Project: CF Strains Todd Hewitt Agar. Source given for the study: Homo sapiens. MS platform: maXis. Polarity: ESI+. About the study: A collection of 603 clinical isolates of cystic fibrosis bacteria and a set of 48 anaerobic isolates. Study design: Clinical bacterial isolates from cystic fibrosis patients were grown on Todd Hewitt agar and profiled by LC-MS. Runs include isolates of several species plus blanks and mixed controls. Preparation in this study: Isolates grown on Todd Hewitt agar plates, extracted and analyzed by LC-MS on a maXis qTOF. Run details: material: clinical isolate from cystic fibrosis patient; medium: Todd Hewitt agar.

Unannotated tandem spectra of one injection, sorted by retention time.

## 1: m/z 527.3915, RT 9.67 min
strong (>30%): 527.389
medium (5-30%): 174.050 178.072 179.175 184.889 186.904 191.897 199.132 211.131 242.157 243.126 250.147 271.918 303.827 307.162 319.140 321.003 327.986 340.172 359.147 361.267 368.341 383.332 389.447 401.696 471.350 477.394 486.340 487.402 510.135 518.304 524.236 524.327 525.307 525.370 525.401

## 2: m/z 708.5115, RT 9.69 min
strong (>30%): 495.265 551.327 607.389 663.452
medium (5-30%): 173.036 175.129 211.200 253.253 291.219 384.134 394.366 439.201 447.293 451.372 454.384 493.344 496.265 498.983 539.992 552.329 552.447 552.564 553.200 553.337 565.511 570.449 607.207 607.480 608.391 609.378 663.546 664.459 665.463 667.739 702.412 708.508

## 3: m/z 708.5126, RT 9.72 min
strong (>30%): 495.265 551.331 552.333 607.390 608.396 663.457 664.457
medium (5-30%): 120.005 132.032 173.125 219.176 243.290 352.249 360.199 397.270 406.315 420.795 439.207 480.161 496.270 497.274 499.701 550.179 555.405 563.501 565.512 567.546 568.515 607.301 607.492 608.330 609.397 662.364 663.562 665.455 666.463

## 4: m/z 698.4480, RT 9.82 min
strong (>30%): 413.260 698.446
medium (5-30%): 80.955 87.046 117.090 134.018 134.875 164.007 165.109 190.913 200.070 200.143 203.134 214.140 226.951 233.172 258.166 259.161 261.169 293.227 309.064 311.257 332.183 345.221 377.253 399.221 414.264 417.149 469.315 474.281 475.442 484.019 522.930 553.521 597.936 655.434

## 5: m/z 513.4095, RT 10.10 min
strong (>30%): 513.412
medium (5-30%): 90.977 107.966 159.967 166.017 181.945 202.218 203.180 204.060 210.984 226.152 239.224 253.940 257.038 273.734 274.272 283.134 284.812 285.820 308.906 309.113 326.810 326.900 337.800 345.158 346.796 357.777 358.300 363.792 380.352 469.313 474.333 495.324 497.730 501.275 511.456

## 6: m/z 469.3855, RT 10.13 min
strong (>30%): 469.386
medium (5-30%): 163.064 184.893 227.020 242.955 266.010 284.814 375.671 412.319 417.782 423.359 467.293
weak (<5%): 48.069 106.081 141.129 162.912 166.896 185.886 188.868 257.230 285.813 289.282 291.222 332.810 428.302 431.340 433.357 434.417 435.300 436.333 439.078 439.899 466.352 467.344 467.394 467.533

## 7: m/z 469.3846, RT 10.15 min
strong (>30%): 469.384
medium (5-30%): 162.056 184.884 254.244 287.175 288.308 330.901 453.782
weak (<5%): 120.151 175.145 200.109 200.947 282.819 285.812 301.819 317.674 322.893 329.012 347.273 349.006 355.258 369.218 376.168 381.329 401.225 421.418 425.275 429.314 431.302 452.436 462.782 465.146 466.352 466.534 467.206 467.360

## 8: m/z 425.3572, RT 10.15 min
strong (>30%): 184.889 425.356
medium (5-30%): 107.082 126.965 140.061 167.043 175.145 176.001 184.922 188.030 221.178 274.260 281.320 296.251 321.234 333.226 346.385 387.284 406.350 423.207 423.268

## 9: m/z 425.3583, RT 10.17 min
strong (>30%): 425.359
medium (5-30%): 90.973 142.813 158.957 162.048 169.076 175.029 184.882 187.083 230.076 235.981 239.011 295.160 298.225 298.283 371.160 379.290 383.320 391.363 393.344 404.997
weak (<5%): 284.819 372.189 399.813

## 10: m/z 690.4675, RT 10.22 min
strong (>30%): 551.499 690.468
medium (5-30%): 87.043 117.088 134.018 164.007 175.132 200.123 206.141 210.032 216.166 218.073 230.294 235.164 242.277 243.290 258.890 261.118 261.185 284.075 284.809 338.107 380.969 393.735 418.843 430.259 430.300 435.188 504.735 549.487 549.763 552.500 643.740 645.466 687.468 688.473

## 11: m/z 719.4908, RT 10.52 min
strong (>30%): 577.514 578.522 579.526
medium (5-30%): 164.012 167.990 170.171 177.118 203.123 206.986 215.136 216.924 229.145 235.094 235.158 264.186 311.009 339.281 351.249 384.850 416.754 423.179 423.936 429.277 475.281 479.838 538.887 576.513 577.577 578.606 581.939 590.931 593.350 663.939 716.517 717.433 719.493

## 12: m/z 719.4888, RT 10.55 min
strong (>30%): 577.514 578.526
medium (5-30%): 90.977 115.076 140.082 157.122 158.970 175.033 186.124 206.141 226.948 235.162 243.287 261.164 283.273 287.685 295.116 300.809 311.004 312.027 344.940 365.956 369.799 386.752 403.167 413.268 427.994 454.443 497.281 547.640 550.985 575.522 580.505 698.061 717.544 719.484

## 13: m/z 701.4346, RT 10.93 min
strong (>30%): 701.433
weak (<5%): 163.032 176.071 184.891 186.131 192.934 200.124 215.143 226.952 233.182 250.903 252.875 253.169 258.166 287.686 312.033 366.232 380.253 383.100 399.235 467.949 543.191 554.522 567.811 589.313 590.367 596.341 628.527 645.363 646.987 681.349 681.478 684.014 698.202 698.960 699.332

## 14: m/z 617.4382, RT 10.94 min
strong (>30%): 226.952 313.179 433.301 615.573 617.446
medium (5-30%): 137.001 140.043 158.957 177.056 177.082 198.964 203.082 216.946 219.165 227.105 236.139 243.934 249.878 298.021 307.317 315.190 403.281 404.291 405.299 416.940 463.702 471.344 479.384 551.497 553.399 578.381 583.378 594.396 594.473 614.398 615.491

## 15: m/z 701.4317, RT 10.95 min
strong (>30%): 701.432
weak (<5%): 81.034 81.091 87.043 92.931 115.081 148.175 175.043 184.893 185.118 216.925 225.965 226.952 304.955 307.892 322.716 326.897 352.981 371.247 452.291 487.333 495.021 527.396 533.003 554.357 584.452 637.031 644.440 645.039 658.549 661.021 668.951 689.889 698.464 698.958 699.341

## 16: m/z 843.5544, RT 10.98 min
strong (>30%): 843.549
medium (5-30%): 87.043 89.044 157.123 158.963 162.048 166.091 172.979 200.117 200.168 203.126 206.135 229.139 256.749 258.161 261.172 262.843 279.188 287.185 302.221 316.199 345.222 345.732 368.876 410.872 455.305 473.255 525.352 553.439 673.028 677.797 709.523 752.069 777.057 841.073 841.571

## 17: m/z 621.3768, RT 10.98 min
strong (>30%): 313.180 553.390 619.374
medium (5-30%): 115.083 119.086 133.000 147.015 158.964 163.006 176.062 184.890 201.131 211.126 216.921 216.954 233.968 255.152 313.272 314.185 315.180 321.873 342.873 346.790 352.794 391.998 400.720 407.903 435.313 485.350 515.307 548.767 554.391 584.379 618.409 619.438 619.531

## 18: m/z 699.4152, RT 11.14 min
strong (>30%): 699.415
medium (5-30%): 106.953 154.810 158.961 163.004 168.901 176.099 186.133 200.954 203.067 203.130 226.950 228.148 228.912 244.060 276.994 293.180 336.951 353.190 362.920 382.893 406.043 416.054 424.867 447.311 466.792 466.989 491.352 512.271 577.514 587.064 589.308 598.404 645.369 646.378 676.437

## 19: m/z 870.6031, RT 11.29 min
strong (>30%): 87.044 145.086 200.119 203.130 226.949 258.162 287.179 870.604
medium (5-30%): 50.931 85.899 115.077 186.128 204.151 229.137 243.161 259.163 273.189 316.214 354.230 354.915 362.938 399.230 413.015 430.922 492.979 533.340 566.893 595.994 597.500 650.751 679.615 701.039 765.513 805.350 826.862 868.109

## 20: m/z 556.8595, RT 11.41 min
strong (>30%): 124.117 147.003 158.967 160.040 175.032 176.069 203.149 208.890 217.083 218.919 226.951 228.962 258.968 284.824 285.020 298.023 300.951 301.010 320.865 337.323 362.923 404.758 420.889 422.939 444.008 476.944 493.407 514.357 515.344 553.331 553.437 553.849 554.388 554.454 554.878 555.307

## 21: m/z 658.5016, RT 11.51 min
strong (>30%): 158.963 658.499
medium (5-30%): 132.984 171.107 188.014 200.120 203.061 215.125 218.935 226.951 235.122 286.977 291.202 313.937 315.853 321.866 322.116 334.201 345.236 353.896 362.853 378.819 394.979 434.252 438.950 461.169 493.226 517.336 546.378 591.015 603.462 608.482 615.278 640.502 654.951 655.501

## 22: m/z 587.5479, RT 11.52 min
strong (>30%): 587.547
medium (5-30%): 90.976 158.965 170.006 176.074 176.804 184.915 208.224 216.922 218.916 226.952 234.970 256.908 257.017 291.220 308.897 433.391 477.704 585.507
weak (<5%): 132.989 153.155 159.962 161.027 162.053 244.837 272.910 294.943 295.226 302.941 318.871 346.790 378.827 469.385 543.350 584.389 585.433

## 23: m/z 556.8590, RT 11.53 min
strong (>30%): 90.979 96.917 127.042 134.089 161.013 176.068 216.922 218.926 226.952 238.840 286.803 302.018 311.147 312.302 319.005 320.950 323.037 352.901 355.151 356.073 415.406 420.971 473.438 489.208 509.391 510.505 532.338 539.808 552.014 553.842 553.898 554.384 554.481 555.012 555.311 555.328

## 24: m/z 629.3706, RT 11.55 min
strong (>30%): 629.368
medium (5-30%): 80.947 90.975 115.087 158.961 162.048 168.895 176.074 183.212 187.080 190.020 202.893 205.045 216.923 226.879 226.946 242.849 242.939 242.964 261.104 265.193 267.029 270.974 292.862 299.025 324.897 407.765 417.370 466.389 478.535 497.342 520.935 522.678 585.383 627.342 627.558

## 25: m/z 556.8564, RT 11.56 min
strong (>30%): 80.945 87.042 136.020 158.959 177.107 198.864 216.920 218.921 226.949 249.942 254.976 261.001 265.164 284.902 285.812 286.986 298.032 327.204 389.850 406.822 476.958 554.297 554.375 554.409
medium (5-30%): 134.997 137.133 200.951 253.110 260.732 324.989 342.242 352.889 357.234 362.999 489.293 531.958

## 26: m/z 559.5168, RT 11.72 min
strong (>30%): 216.921 559.514
medium (5-30%): 122.983 134.015 162.055 175.026 176.040 186.996 189.114 196.866 199.126 218.922 269.305 273.178 283.255 285.816 298.033 311.293 334.677 338.049 338.250 352.793 371.238 391.022 394.110 434.931 435.897 457.277 466.065 493.009 515.319 516.350 525.356 532.332 536.389 557.275

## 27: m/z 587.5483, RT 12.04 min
strong (>30%): 585.535 587.550
medium (5-30%): 90.975 97.103 135.000 158.960 176.066 190.040 190.926 199.126 206.893 212.984 216.923 226.952 254.239 254.880 265.185 272.900 300.720 308.303 401.055 418.278 421.701 462.101 469.570 474.315 474.351 488.988 503.277 525.453 526.793 530.367 546.349 565.897 585.304 585.744

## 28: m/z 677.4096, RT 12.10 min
strong (>30%): 677.403
medium (5-30%): 135.000 158.022 175.003 202.991 216.925 238.954 247.051 247.204 258.032 269.868 269.991 270.950 270.976 272.930 276.029 281.819 284.813 303.045 326.089 354.889 372.152 380.826 403.951 407.053 407.086 413.015 475.946 482.533 483.531 493.955 537.128 551.305 563.890 655.864 675.456

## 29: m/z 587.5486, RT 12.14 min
strong (>30%): 158.966 216.924 587.548
medium (5-30%): 89.114 90.979 104.011 107.087 107.967 148.930 158.017 176.064 177.072 184.896 200.954 224.967 226.950 226.982 245.071 248.045 264.933 284.276 284.806 309.284 320.153 378.301 385.177 449.858 453.860 530.381 543.328 557.834 565.400 566.516 584.682 585.528 585.610

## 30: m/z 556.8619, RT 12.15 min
strong (>30%): 158.964 216.923 226.953
medium (5-30%): 82.947 135.026 145.086 149.027 165.132 181.948 200.955 203.124 204.063 205.103 218.916 228.957 244.980 282.981 284.015 293.170 294.944 300.999 320.950 340.037 352.932 354.983 362.930 419.023 420.878 422.869 457.424 464.025 470.962 554.348 554.386 554.431 554.873

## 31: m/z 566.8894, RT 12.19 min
strong (>30%): 226.953
medium (5-30%): 90.978 107.965 132.994 135.005 139.134 149.013 158.964 160.035 162.049 176.063 216.925 227.959 228.921 232.168 241.202 244.884 254.899 262.966 282.283 283.276 294.909 295.336 305.246 308.942 312.295 325.321 327.337 364.969 407.165 416.261 441.215 536.497 545.880 563.356 565.216

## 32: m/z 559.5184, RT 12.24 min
strong (>30%): 158.963 559.516
medium (5-30%): 90.979 148.934 162.052 163.032 168.109 191.031 200.954 202.866 203.932 216.924 218.918 218.944 219.925 226.952 229.014 244.937 250.969 284.820 305.955 311.288 314.262 343.345 354.979 361.140 362.013 398.801 437.207 461.144 466.998 472.785 515.317 515.426 548.531 554.240

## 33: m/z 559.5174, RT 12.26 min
strong (>30%): 559.518
medium (5-30%): 80.949 120.987 135.000 151.041 158.963 162.998 171.008 176.062 176.981 177.135 216.925 218.917 222.983 226.950 255.238 270.240 272.273 278.942 295.090 301.179 305.236 329.097 353.044 357.146 380.213 397.195 447.219 454.784 500.342 515.322 521.427 525.895 529.740 557.436 557.489

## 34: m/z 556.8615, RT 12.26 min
strong (>30%): 147.112 158.973 190.904 216.926 218.915 226.952 274.172 294.898 318.998 339.975 361.204 418.995 436.392 508.113 534.914 539.350 553.843
medium (5-30%): 87.041 90.979 118.973 168.176 186.828 197.978 226.877 239.052 273.130 281.305 282.109 283.302 296.005 299.306 352.807 474.044 510.514 549.220 554.437

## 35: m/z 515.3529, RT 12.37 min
strong (>30%): 158.964 515.355
medium (5-30%): 80.948 90.977 93.035 108.994 146.822 174.042 175.033 175.959 176.067 176.101 177.072 184.886 189.063 208.887 229.137 242.849 242.943 243.937 244.051 244.980 252.872 253.871 258.165 310.912 311.084 315.187 318.796 332.176 353.235 354.821 413.253 469.329 469.376 513.409

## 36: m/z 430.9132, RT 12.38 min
strong (>30%): 90.976 158.965 176.064 226.948
medium (5-30%): 47.999 91.053 134.958 135.005 149.890 155.069 158.012 159.082 162.058 182.887 209.983 216.117 221.966 227.029 228.955 239.064 269.139 302.954 315.115 319.051 359.200 365.147 416.155 428.307 429.284

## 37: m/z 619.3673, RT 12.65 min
strong (>30%): 619.363
medium (5-30%): 90.978 90.993 128.953 132.103 158.964 162.048 163.001 175.027 175.783 176.063 177.050 200.954 216.928 226.880 226.955 243.859 252.872 281.061 312.063 315.073 316.065 326.962 329.126 353.826 418.991 428.143 446.714 467.191 573.367 573.453 594.404 596.878 615.578 616.575 617.401

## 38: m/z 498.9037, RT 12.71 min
strong (>30%): 158.963 226.951
medium (5-30%): 90.976 91.000 147.015 153.817 158.025 161.022 162.044 163.000 176.059 184.907 186.888 195.966 215.119 227.962 230.038 230.249 264.939 270.773 284.964 289.130 298.025 312.945 319.009 319.151 329.237 401.219 428.991 442.222 452.392 457.344 457.450 482.465 496.410 497.354

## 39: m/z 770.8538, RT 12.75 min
strong (>30%): 226.951
medium (5-30%): 52.056 90.981 133.083 158.960 174.961 203.127 216.914 218.920 227.956 228.966 280.026 298.044 338.357 355.855 362.928 369.193 381.925 410.973 412.857 416.022 433.987 437.918 451.935 500.898 507.164 517.965 531.219 559.954 563.450 567.426 621.418 636.434 706.461 768.415 768.474

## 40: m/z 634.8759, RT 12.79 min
strong (>30%): 158.962 226.951
medium (5-30%): 90.975 124.077 133.106 134.018 156.138 176.059 177.055 216.922 227.965 230.985 251.009 256.898 274.956 286.059 298.021 301.913 304.884 310.314 320.847 355.341 360.965 362.931 363.932 436.990 461.254 484.960 499.994 501.017 586.408 586.977 596.998 631.318 632.397 632.622
